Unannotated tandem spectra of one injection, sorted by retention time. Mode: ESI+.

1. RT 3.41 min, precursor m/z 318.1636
peakList <- data.frame(mz = c(149.0618, 150.0614, 150.1246, 170.0557, 181.0495, 252.1949, 253.1964, 270.2050, 271.2089, 316.2045),
  intensity = c(12, 9, 7, 7, 9, 100, 17, 97, 11, 8))

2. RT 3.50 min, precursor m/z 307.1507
peakList <- data.frame(mz = c(70.0634, 289.1393, 307.1506),
  intensity = c(3, 10, 100))

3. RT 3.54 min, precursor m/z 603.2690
peakList <- data.frame(mz = c(209.0466, 227.0578, 228.0614, 245.0685, 246.0721, 263.0788, 264.0831, 415.1633, 416.1669, 417.1673),
  intensity = c(2, 56, 6, 45, 6, 23, 2, 100, 23, 4))

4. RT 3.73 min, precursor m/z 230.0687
peakList <- data.frame(mz = c(77.0374, 105.0324, 145.0163, 147.9817, 149.0583, 160.9894, 161.9921, 179.0003, 197.0109, 215.0208),
  intensity = c(7, 84, 13, 13, 34, 100, 7, 60, 24, 8))

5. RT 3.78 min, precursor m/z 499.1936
peakList <- data.frame(mz = c(151.0373, 152.0376, 153.0549, 154.0610, 169.0481, 185.0811, 289.1419, 295.0814, 313.0912, 499.1938),
  intensity = c(100, 10, 14, 6, 11, 30, 6, 8, 4, 61))

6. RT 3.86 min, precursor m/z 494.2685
peakList <- data.frame(mz = c(89.0565, 207.0603, 491.2574, 491.7648, 492.2597, 494.2701),
  intensity = c(2, 2, 6, 2, 2, 100))

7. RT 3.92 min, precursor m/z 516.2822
peakList <- data.frame(mz = c(277.1012, 333.0573, 494.7640, 516.2817),
  intensity = c(6, 4, 4, 100))

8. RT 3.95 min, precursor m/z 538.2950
peakList <- data.frame(mz = c(229.0809, 437.2768, 535.2864, 535.7841, 536.2901, 538.2963),
  intensity = c(2, 2, 4, 2, 3, 100))

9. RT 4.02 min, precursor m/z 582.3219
peakList <- data.frame(mz = c(133.0856, 579.3627, 580.2850, 582.3239),
  intensity = c(3, 2, 2, 100))

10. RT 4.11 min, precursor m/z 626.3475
peakList <- data.frame(mz = c(394.9780, 478.9937, 540.0041, 541.0076, 542.0118, 559.0167, 622.0310, 623.0323, 624.0323, 626.3513),
  intensity = c(2, 3, 3, 10, 3, 4, 4, 100, 27, 11))

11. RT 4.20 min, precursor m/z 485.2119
peakList <- data.frame(mz = c(483.2422, 485.2133),
  intensity = c(6, 100))

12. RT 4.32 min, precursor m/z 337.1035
peakList <- data.frame(mz = c(335.1838, 337.1050),
  intensity = c(100, 20))

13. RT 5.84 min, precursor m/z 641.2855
peakList <- data.frame(mz = c(227.0599, 227.1274, 245.0682, 301.1011, 415.1633, 453.1790, 454.1854, 471.1909, 639.3547, 641.2818),
  intensity = c(11, 64, 10, 12, 9, 100, 23, 21, 10, 50))

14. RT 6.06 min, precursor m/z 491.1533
peakList <- data.frame(mz = c(105.0322, 149.0582, 150.0618, 160.9896, 179.0000, 249.0419, 334.0946, 371.0795, 475.1061, 476.1102),
  intensity = c(72, 100, 11, 23, 14, 12, 92, 26, 58, 19))

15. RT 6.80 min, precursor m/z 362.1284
peakList <- data.frame(mz = c(77.0381, 105.0326, 106.0356, 160.9904, 163.0741, 164.0770, 179.0013, 197.0132, 215.0229, 243.0987),
  intensity = c(2, 100, 7, 30, 56, 5, 19, 6, 2, 15))

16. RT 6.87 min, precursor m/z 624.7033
peakList <- data.frame(mz = c(331.9569, 393.9733, 455.9911, 475.9954, 477.9922, 540.0094, 558.0204, 622.0322, 623.0358, 624.7020),
  intensity = c(2, 3, 3, 3, 5, 14, 4, 100, 20, 22))

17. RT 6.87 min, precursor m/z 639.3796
peakList <- data.frame(mz = c(133.0864, 337.2104, 338.2109, 343.2233, 365.1387, 407.2095, 595.3520, 637.3766, 637.7040, 639.3779),
  intensity = c(2, 2, 3, 3, 2, 2, 3, 4, 5, 100))

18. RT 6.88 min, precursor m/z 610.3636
peakList <- data.frame(mz = c(89.0583, 133.0842, 144.0747, 177.1115, 451.2300, 566.3349, 608.0197, 608.3540, 608.6876, 610.3600),
  intensity = c(1, 2, 2, 2, 2, 2, 5, 6, 3, 100))

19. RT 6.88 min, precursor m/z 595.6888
peakList <- data.frame(mz = c(89.0583, 121.0632, 133.0845, 177.1116, 407.2037, 451.2331, 593.3453, 593.6754, 594.0107, 595.6854),
  intensity = c(2, 2, 4, 2, 2, 2, 7, 8, 3, 100))

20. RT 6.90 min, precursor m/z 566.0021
peakList <- data.frame(mz = c(89.0583, 121.0653, 133.0849, 177.1114, 451.2298, 495.2572, 563.4005, 563.9941, 564.3278, 565.9996),
  intensity = c(4, 2, 4, 3, 3, 2, 2, 10, 10, 100))

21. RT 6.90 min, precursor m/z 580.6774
peakList <- data.frame(mz = c(89.0599, 121.0654, 133.0850, 144.0757, 407.2096, 578.3672, 578.6711, 578.8693, 579.0034, 580.6750),
  intensity = c(3, 2, 4, 2, 2, 7, 6, 5, 7, 100))

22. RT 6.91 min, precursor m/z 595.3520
peakList <- data.frame(mz = c(89.0603, 121.0634, 133.0881, 166.0922, 177.1137, 551.3212, 551.6554, 593.3494, 593.6804, 595.3519),
  intensity = c(2, 2, 2, 2, 3, 4, 4, 5, 4, 100))

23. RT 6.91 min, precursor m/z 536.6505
peakList <- data.frame(mz = c(89.0573, 121.0638, 133.0873, 247.2055, 407.2094, 534.3395, 534.6432, 534.8438, 534.9767, 536.6481),
  intensity = c(3, 3, 3, 2, 3, 9, 16, 7, 12, 100))

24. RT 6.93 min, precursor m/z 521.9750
peakList <- data.frame(mz = c(89.0594, 121.0631, 133.0852, 271.1525, 407.2090, 451.2315, 519.3803, 519.9663, 520.3016, 521.9736),
  intensity = c(2, 3, 7, 3, 3, 3, 9, 19, 10, 100))

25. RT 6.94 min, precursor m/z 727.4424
peakList <- data.frame(mz = c(89.0597, 121.0635, 124.0806, 133.0854, 177.1129, 247.2052, 291.2318, 724.4354, 724.9330, 727.4409),
  intensity = c(1, 1, 1, 3, 1, 1, 1, 1, 1, 100))

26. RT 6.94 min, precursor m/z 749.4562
peakList <- data.frame(mz = c(89.0601, 133.0854, 177.1103, 247.2064, 291.2338, 451.2303, 746.4431, 746.9490, 747.4423, 749.4541),
  intensity = c(1, 2, 1, 1, 1, 1, 1, 1, 1, 100))

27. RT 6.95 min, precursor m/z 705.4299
peakList <- data.frame(mz = c(89.0587, 121.0637, 133.0853, 177.1123, 247.2077, 291.2313, 365.1393, 702.4195, 702.9220, 705.4278),
  intensity = c(1, 1, 2, 1, 1, 1, 1, 1, 1, 100))

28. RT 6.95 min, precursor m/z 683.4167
peakList <- data.frame(mz = c(89.0592, 121.0640, 133.0858, 177.1113, 247.2070, 291.2337, 640.3574, 680.4080, 680.9073, 683.4144),
  intensity = c(1, 1, 2, 1, 1, 1, 1, 1, 1, 100))

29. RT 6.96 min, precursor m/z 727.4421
peakList <- data.frame(mz = c(89.0595, 121.0648, 133.0880, 177.1131, 291.2343, 661.3997, 724.4312, 724.9348, 725.4393, 727.4415),
  intensity = c(1, 1, 1, 1, 1, 1, 1, 1, 1, 100))

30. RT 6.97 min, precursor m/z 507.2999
peakList <- data.frame(mz = c(166.0882, 223.1597, 463.2532, 504.3094, 504.3592, 505.2921, 507.2998),
  intensity = c(9, 8, 8, 17, 8, 23, 100))

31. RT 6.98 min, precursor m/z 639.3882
peakList <- data.frame(mz = c(89.0596, 133.0856, 177.1124, 247.2065, 291.2335, 596.3344, 636.3795, 636.8800, 637.3831, 639.3870),
  intensity = c(1, 1, 1, 1, 1, 1, 2, 1, 1, 100))

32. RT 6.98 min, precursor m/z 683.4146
peakList <- data.frame(mz = c(89.0589, 133.0854, 247.2073, 617.3748, 617.8767, 640.3685, 680.4052, 680.9089, 681.4182, 683.4133),
  intensity = c(1, 2, 1, 1, 1, 1, 2, 1, 1, 100))

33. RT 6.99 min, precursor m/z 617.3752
peakList <- data.frame(mz = c(133.0867, 393.9724, 455.9899, 475.9952, 477.9922, 540.0094, 558.0199, 614.3665, 614.8651, 617.3734),
  intensity = c(1, 1, 1, 2, 3, 6, 2, 2, 1, 100))

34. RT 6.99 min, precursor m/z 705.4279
peakList <- data.frame(mz = c(89.0584, 133.0840, 291.2347, 365.1394, 639.3947, 639.8885, 702.4180, 702.7527, 702.9101, 705.4284),
  intensity = c(1, 1, 1, 1, 2, 2, 2, 2, 2, 100))

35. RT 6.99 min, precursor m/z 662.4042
peakList <- data.frame(mz = c(89.0595, 133.0857, 177.1136, 247.2007, 595.3600, 658.8901, 659.3945, 662.4033),
  intensity = c(2, 3, 3, 4, 4, 2, 3, 100))

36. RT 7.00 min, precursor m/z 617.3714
peakList <- data.frame(mz = c(331.9554, 393.9697, 413.9736, 415.9695, 455.9893, 475.9916, 477.9921, 540.0076, 558.0178, 617.3701),
  intensity = c(2, 4, 3, 3, 3, 4, 6, 16, 5, 100))

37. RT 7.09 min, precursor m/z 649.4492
peakList <- data.frame(mz = c(337.1071, 617.3683, 617.8755, 647.4008, 649.4502),
  intensity = c(1, 1, 1, 1, 100))

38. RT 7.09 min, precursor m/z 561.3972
peakList <- data.frame(mz = c(559.3279, 561.3969),
  intensity = c(1, 100))

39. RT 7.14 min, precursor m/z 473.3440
peakList <- data.frame(mz = c(133.0835, 473.3442),
  intensity = c(1, 100))

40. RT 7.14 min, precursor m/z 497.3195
peakList <- data.frame(mz = c(89.0569, 133.0817, 177.1113, 379.1584, 415.1844, 477.2981, 494.3142, 494.8053, 495.3111, 497.3177),
  intensity = c(2, 2, 2, 2, 2, 2, 3, 2, 3, 100))

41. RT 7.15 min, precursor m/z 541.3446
peakList <- data.frame(mz = c(89.0589, 133.0835, 379.1611, 397.1647, 433.1877, 538.3376, 538.8422, 539.3209, 539.3769, 541.3452),
  intensity = c(1, 2, 1, 1, 1, 1, 1, 1, 1, 100))

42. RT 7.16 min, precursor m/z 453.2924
peakList <- data.frame(mz = c(89.0587, 133.0873, 385.1809, 450.2829, 450.7887, 453.2922),
  intensity = c(5, 5, 3, 9, 2, 100))

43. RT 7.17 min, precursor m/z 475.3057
peakList <- data.frame(mz = c(89.0576, 133.0836, 472.2972, 472.8033, 473.3446, 475.3063),
  intensity = c(1, 1, 5, 2, 100, 68))

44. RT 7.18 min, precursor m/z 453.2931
peakList <- data.frame(mz = c(89.0581, 95.0831, 133.0869, 140.0681, 339.2209, 450.2816, 450.7811, 451.2829, 453.2920),
  intensity = c(4, 1, 4, 1, 2, 5, 4, 3, 100))

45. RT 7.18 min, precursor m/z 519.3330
peakList <- data.frame(mz = c(89.0561, 131.0678, 133.0830, 155.0960, 184.0690, 357.2362, 516.3207, 516.8255, 517.3714, 519.3315),
  intensity = c(1, 1, 1, 1, 1, 1, 2, 2, 45, 100))

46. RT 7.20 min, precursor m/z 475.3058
peakList <- data.frame(mz = c(73.0269, 89.0579, 133.0829, 259.0804, 339.2201, 407.2049, 472.2971, 472.7964, 473.3437, 475.3043),
  intensity = c(1, 2, 2, 1, 1, 1, 3, 4, 39, 100))

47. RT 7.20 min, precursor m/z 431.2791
peakList <- data.frame(mz = c(89.0575, 133.0841, 321.2047, 335.1856, 339.2189, 340.2188, 428.2726, 428.7739, 429.3175, 431.2796),
  intensity = c(3, 5, 4, 3, 4, 3, 4, 12, 100, 89))

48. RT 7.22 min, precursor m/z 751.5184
peakList <- data.frame(mz = c(751.5184),
  intensity = c(100))

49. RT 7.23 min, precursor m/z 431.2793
peakList <- data.frame(mz = c(89.0585, 133.0842, 177.1110, 233.0656, 277.0967, 428.2704, 428.7708, 429.2781, 429.3166, 431.2787),
  intensity = c(3, 5, 2, 3, 2, 9, 8, 4, 14, 100))

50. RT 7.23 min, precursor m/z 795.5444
peakList <- data.frame(mz = c(795.5453),
  intensity = c(100))

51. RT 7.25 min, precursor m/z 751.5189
peakList <- data.frame(mz = c(751.5186),
  intensity = c(100))

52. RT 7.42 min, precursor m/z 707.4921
peakList <- data.frame(mz = c(707.4926),
  intensity = c(100))

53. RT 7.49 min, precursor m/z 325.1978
peakList <- data.frame(mz = c(269.1362, 325.1975),
  intensity = c(10, 100))

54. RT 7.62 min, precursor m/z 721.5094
peakList <- data.frame(mz = c(184.0723, 719.4853, 721.5069),
  intensity = c(2, 2, 100))

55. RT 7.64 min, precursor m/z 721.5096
peakList <- data.frame(mz = c(135.0023, 721.5078),
  intensity = c(2, 100))

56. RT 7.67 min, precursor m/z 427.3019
peakList <- data.frame(mz = c(125.0588, 179.0697, 180.0690, 207.0671, 289.2208, 311.2903, 319.1935, 427.3031),
  intensity = c(6, 16, 5, 7, 6, 7, 5, 100))

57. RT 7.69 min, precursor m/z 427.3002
peakList <- data.frame(mz = c(107.0827, 123.0790, 179.0709, 207.0623, 311.2858, 355.2800, 427.3010),
  intensity = c(4, 4, 11, 11, 8, 6, 100))

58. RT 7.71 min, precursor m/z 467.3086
peakList <- data.frame(mz = c(367.2585, 399.3054, 465.2971, 467.3044),
  intensity = c(35, 50, 38, 100))

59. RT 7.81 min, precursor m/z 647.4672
peakList <- data.frame(mz = c(337.1025, 645.4430, 647.4702),
  intensity = c(4, 4, 100))

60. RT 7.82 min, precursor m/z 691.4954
peakList <- data.frame(mz = c(689.4468, 691.4965),
  intensity = c(3, 100))

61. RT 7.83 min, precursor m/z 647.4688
peakList <- data.frame(mz = c(337.1016, 645.4664, 647.4711),
  intensity = c(3, 3, 100))

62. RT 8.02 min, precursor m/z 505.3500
peakList <- data.frame(mz = c(210.1838, 503.3779, 505.3508),
  intensity = c(5, 6, 100))

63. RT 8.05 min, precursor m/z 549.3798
peakList <- data.frame(mz = c(547.3586, 549.3760),
  intensity = c(8, 100))

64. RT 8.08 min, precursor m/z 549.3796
peakList <- data.frame(mz = c(479.3510, 546.4003, 547.3630, 549.3793),
  intensity = c(5, 15, 7, 100))

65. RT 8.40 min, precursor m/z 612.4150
peakList <- data.frame(mz = c(283.2581, 609.3401, 609.4377, 610.3534, 612.4141),
  intensity = c(11, 13, 6, 8, 100))

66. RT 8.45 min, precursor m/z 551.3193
peakList <- data.frame(mz = c(449.2507, 450.2561, 451.2696, 477.2481, 478.2494, 495.2571, 549.3096, 551.3215),
  intensity = c(13, 2, 5, 8, 4, 6, 2, 100))

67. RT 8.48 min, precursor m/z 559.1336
peakList <- data.frame(mz = c(559.1311, 559.4177),
  intensity = c(100, 9))

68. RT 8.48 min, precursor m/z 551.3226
peakList <- data.frame(mz = c(223.0635, 266.9966, 281.0455, 298.3470, 299.0623, 355.0730, 551.3204),
  intensity = c(63, 47, 34, 35, 42, 100, 98))

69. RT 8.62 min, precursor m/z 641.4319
peakList <- data.frame(mz = c(184.8910, 283.2584, 641.4355),
  intensity = c(3, 4, 100))

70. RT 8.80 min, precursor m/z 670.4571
peakList <- data.frame(mz = c(669.4623, 670.4559),
  intensity = c(5, 100))

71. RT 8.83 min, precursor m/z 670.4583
peakList <- data.frame(mz = c(407.2097, 670.4567),
  intensity = c(3, 100))

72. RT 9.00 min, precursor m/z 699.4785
peakList <- data.frame(mz = c(184.0734, 331.2120, 380.7471, 699.4791),
  intensity = c(5, 6, 6, 100))

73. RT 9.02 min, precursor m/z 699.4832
peakList <- data.frame(mz = c(184.0727, 697.4518, 699.4796),
  intensity = c(5, 3, 100))

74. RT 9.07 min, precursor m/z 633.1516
peakList <- data.frame(mz = c(223.0651, 225.0632, 269.0062, 283.0457, 299.0633, 343.0149, 355.0682, 356.0711, 357.0674, 633.1523),
  intensity = c(2, 3, 2, 3, 2, 2, 3, 3, 5, 100))

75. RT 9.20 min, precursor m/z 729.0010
peakList <- data.frame(mz = c(184.0732, 285.8147, 706.4877, 725.4797, 725.8297, 726.1773, 729.0037),
  intensity = c(7, 4, 4, 7, 7, 5, 100))

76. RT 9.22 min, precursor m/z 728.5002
peakList <- data.frame(mz = c(80.9473, 184.0717, 725.5109, 725.8273, 726.1564, 728.4996),
  intensity = c(2, 5, 6, 5, 3, 100))

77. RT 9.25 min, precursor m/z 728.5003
peakList <- data.frame(mz = c(284.8163, 337.1021, 725.4995, 725.8419, 726.4941, 728.4992),
  intensity = c(1, 2, 5, 3, 2, 100))

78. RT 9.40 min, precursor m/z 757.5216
peakList <- data.frame(mz = c(161.0134, 184.0718, 284.8089, 755.5640, 757.5190),
  intensity = c(2, 6, 3, 2, 100))

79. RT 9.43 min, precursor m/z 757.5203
peakList <- data.frame(mz = c(184.0712, 757.5185),
  intensity = c(7, 100))

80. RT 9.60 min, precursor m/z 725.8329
peakList <- data.frame(mz = c(725.1574, 725.4990, 725.8328, 726.1653),
  intensity = c(5, 73, 100, 79))

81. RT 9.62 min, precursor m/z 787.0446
peakList <- data.frame(mz = c(184.0721, 284.8141, 783.5383, 783.8766, 784.2032, 784.5341, 785.5321, 787.0425),
  intensity = c(6, 3, 3, 3, 4, 2, 3, 100))

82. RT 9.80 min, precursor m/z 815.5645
peakList <- data.frame(mz = c(90.9756, 184.0721, 216.9194, 337.1045, 815.5586),
  intensity = c(3, 4, 3, 4, 100))

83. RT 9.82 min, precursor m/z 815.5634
peakList <- data.frame(mz = c(184.0733, 815.5614),
  intensity = c(4, 100))

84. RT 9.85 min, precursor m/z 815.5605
peakList <- data.frame(mz = c(284.8099, 601.0775, 815.5624),
  intensity = c(1, 1, 100))

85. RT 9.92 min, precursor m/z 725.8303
peakList <- data.frame(mz = c(80.9496, 117.9562, 467.8042, 554.8879, 723.5612, 725.8318),
  intensity = c(2, 2, 2, 2, 2, 100))

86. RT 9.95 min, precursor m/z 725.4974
peakList <- data.frame(mz = c(725.4974, 725.6523, 725.8324),
  intensity = c(98, 3, 100))

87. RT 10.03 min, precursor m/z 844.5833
peakList <- data.frame(mz = c(184.0780, 342.7702, 841.5806, 841.9160, 842.2503, 842.5888, 842.9102, 844.5823),
  intensity = c(2, 2, 8, 17, 13, 6, 2, 100))

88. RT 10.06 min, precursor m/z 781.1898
peakList <- data.frame(mz = c(224.0645, 266.9962, 281.0520, 300.0591, 343.0143, 355.0677, 356.0673, 357.0687, 725.8234, 781.1918),
  intensity = c(2, 2, 2, 2, 3, 3, 4, 4, 2, 100))

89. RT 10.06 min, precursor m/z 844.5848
peakList <- data.frame(mz = c(337.1008, 565.2802, 783.1826, 841.5776, 841.9146, 842.2526, 842.5821, 842.9274, 844.5834),
  intensity = c(1, 1, 2, 4, 8, 6, 4, 2, 100))

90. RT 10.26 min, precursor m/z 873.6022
peakList <- data.frame(mz = c(190.9005, 873.6044),
  intensity = c(8, 100))

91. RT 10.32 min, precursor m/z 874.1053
peakList <- data.frame(mz = c(190.9003, 872.5970, 874.1074),
  intensity = c(3, 10, 100))

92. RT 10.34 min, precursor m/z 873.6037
peakList <- data.frame(mz = c(115.9635, 873.6042),
  intensity = c(2, 100))

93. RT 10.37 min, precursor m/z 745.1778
peakList <- data.frame(mz = c(190.9016, 337.1039, 745.1799),
  intensity = c(5, 5, 100))

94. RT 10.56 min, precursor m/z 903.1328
peakList <- data.frame(mz = c(69.0446, 117.9580, 901.6261, 903.1270),
  intensity = c(2, 2, 4, 100))

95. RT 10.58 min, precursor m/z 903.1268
peakList <- data.frame(mz = c(902.6262, 903.1284, 903.6254),
  intensity = c(100, 98, 47))

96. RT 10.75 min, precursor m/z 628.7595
peakList <- data.frame(mz = c(223.0652, 266.9941, 285.0063, 341.0202, 355.0621, 356.0629, 628.7606),
  intensity = c(6, 8, 5, 5, 9, 6, 100))

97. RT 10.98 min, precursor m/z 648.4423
peakList <- data.frame(mz = c(117.9589, 337.1050, 648.4402),
  intensity = c(4, 5, 100))

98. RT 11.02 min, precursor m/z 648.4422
peakList <- data.frame(mz = c(117.9589, 337.1053, 648.4400),
  intensity = c(3, 6, 100))

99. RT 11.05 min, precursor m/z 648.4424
peakList <- data.frame(mz = c(117.9593, 337.1009, 438.2914, 505.3374, 648.4391),
  intensity = c(2, 3, 2, 2, 100))

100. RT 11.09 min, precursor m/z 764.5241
peakList <- data.frame(mz = c(427.2043, 764.5248),
  intensity = c(3, 100))

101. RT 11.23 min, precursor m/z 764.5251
peakList <- data.frame(mz = c(763.4220, 763.5245, 764.1915, 764.5278, 764.6149, 764.8578),
  intensity = c(1, 1, 92, 100, 2, 69))

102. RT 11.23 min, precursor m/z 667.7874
peakList <- data.frame(mz = c(648.1172, 667.7894),
  intensity = c(4, 100))

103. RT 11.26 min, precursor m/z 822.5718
peakList <- data.frame(mz = c(190.9006, 764.1857, 764.5349, 764.8510, 765.1914, 822.5692),
  intensity = c(4, 8, 7, 11, 10, 100))

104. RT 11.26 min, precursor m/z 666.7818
peakList <- data.frame(mz = c(666.7822, 667.1187),
  intensity = c(96, 100))

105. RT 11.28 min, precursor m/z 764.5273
peakList <- data.frame(mz = c(80.9466, 117.0906, 133.9794, 525.3527, 764.5250),
  intensity = c(2, 1, 1, 1, 100))

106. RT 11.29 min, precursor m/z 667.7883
peakList <- data.frame(mz = c(666.7752, 667.1192, 667.4534, 667.7878, 667.9648, 668.1235),
  intensity = c(3, 7, 74, 100, 1, 58))

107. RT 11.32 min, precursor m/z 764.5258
peakList <- data.frame(mz = c(496.8308, 764.5258),
  intensity = c(1, 100))

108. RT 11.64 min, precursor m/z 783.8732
peakList <- data.frame(mz = c(90.9751, 135.0018, 158.9617, 226.9493, 467.3112, 781.1917, 782.1929, 783.8718),
  intensity = c(6, 6, 5, 8, 4, 10, 14, 100))

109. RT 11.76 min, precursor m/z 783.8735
peakList <- data.frame(mz = c(129.9874, 158.9597, 226.9505, 781.1901, 782.2025, 783.8741),
  intensity = c(3, 3, 3, 5, 3, 100))

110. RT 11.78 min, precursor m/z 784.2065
peakList <- data.frame(mz = c(129.9890, 132.9852, 158.9589, 216.9198, 226.9509, 265.9593, 686.8027, 781.1932, 782.1940, 784.2064),
  intensity = c(3, 3, 3, 5, 7, 4, 3, 4, 4, 100))

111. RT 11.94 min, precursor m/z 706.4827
peakList <- data.frame(mz = c(135.0002, 158.9637, 200.9499, 226.9472, 265.9604, 270.9800, 686.7983, 687.1375, 706.4847),
  intensity = c(3, 6, 4, 7, 3, 3, 8, 3, 100))

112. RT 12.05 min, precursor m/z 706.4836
peakList <- data.frame(mz = c(80.9491, 134.9999, 158.9649, 206.8940, 216.9217, 226.9500, 243.9389, 467.3046, 706.4831),
  intensity = c(1, 2, 1, 1, 2, 1, 1, 1, 100))

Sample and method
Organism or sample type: Homo sapiens
MS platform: maXis
Preparation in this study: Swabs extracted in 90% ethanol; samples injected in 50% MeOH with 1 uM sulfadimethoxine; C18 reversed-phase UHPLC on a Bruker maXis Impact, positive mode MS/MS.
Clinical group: pregnant
Treatment: before probiotic supplement
Material: vaginal swab
Method: C18 RP-UHPLC, positive, Bruker maXis Impact
Project: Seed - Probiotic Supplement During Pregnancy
